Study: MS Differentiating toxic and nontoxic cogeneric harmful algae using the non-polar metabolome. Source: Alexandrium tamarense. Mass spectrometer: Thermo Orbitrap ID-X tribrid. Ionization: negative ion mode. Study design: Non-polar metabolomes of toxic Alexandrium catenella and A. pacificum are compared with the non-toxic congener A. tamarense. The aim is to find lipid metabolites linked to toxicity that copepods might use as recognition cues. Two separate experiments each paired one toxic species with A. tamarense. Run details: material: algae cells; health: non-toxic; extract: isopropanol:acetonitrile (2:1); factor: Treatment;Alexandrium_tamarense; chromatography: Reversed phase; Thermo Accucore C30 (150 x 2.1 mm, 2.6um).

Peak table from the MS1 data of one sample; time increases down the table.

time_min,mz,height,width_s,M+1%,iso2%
3.66,789.529,1.2e5,4,-,-
3.66,727.516,1.1e5,11,-,-
3.66,1097.481,1.1e5,3,-,-
3.66,686.513,1.0e5,2,-,-
3.66,665.519,9.1e4,7,-,-
3.66,449.006,8.9e4,4,-,-
3.67,1017.577,4.1e5,4,67,27
3.67,801.516,1.8e5,4,69,-
3.67,662.500,1.5e5,5,56,-
3.67,433.263,1.4e5,4,-,-
3.67,821.554,1.2e5,4,-,-
3.67,538.349,1.2e5,5,-,-
3.67,700.492,1.2e5,4,-,-
3.67,776.478,9.5e4,3,-,-
3.67,231.932,9.3e4,9,-,-
3.67,876.621,8.8e4,4,-,-
3.68,701.500,4.0e5,14,-,-
3.68,1045.576,3.1e5,4,68,19
3.68,862.566,1.5e5,4,45,-
3.68,192.989,1.0e5,18,-,-
3.68,513.020,9.3e4,3,-,-
3.68,579.027,9.0e4,12,-,-
3.69,958.612,1.7e5,6,45,-
3.69,984.679,1.6e5,7,46,-
3.69,595.021,8.8e4,5,-,-
3.70,817.436,5.0e5,4,48,14
3.70,867.530,4.3e5,4,44,-
3.70,703.458,2.4e5,3,40,-
3.70,983.596,2.1e5,4,65,31
3.70,897.642,1.6e5,4,-,-
3.70,913.498,1.5e5,4,75,-
3.70,455.422,1.3e5,4,-,-
3.71,817.514,4.6e5,6,62,-
3.71,747.465,3.6e5,4,46,-
3.71,794.512,3.1e5,3,59,-
3.71,902.637,1.9e5,9,73,-
3.71,664.516,1.5e5,9,-,-
3.71,815.453,1.0e5,4,-,-
3.71,1093.302,9.5e4,2,-,-
3.71,746.469,9.5e4,3,-,-
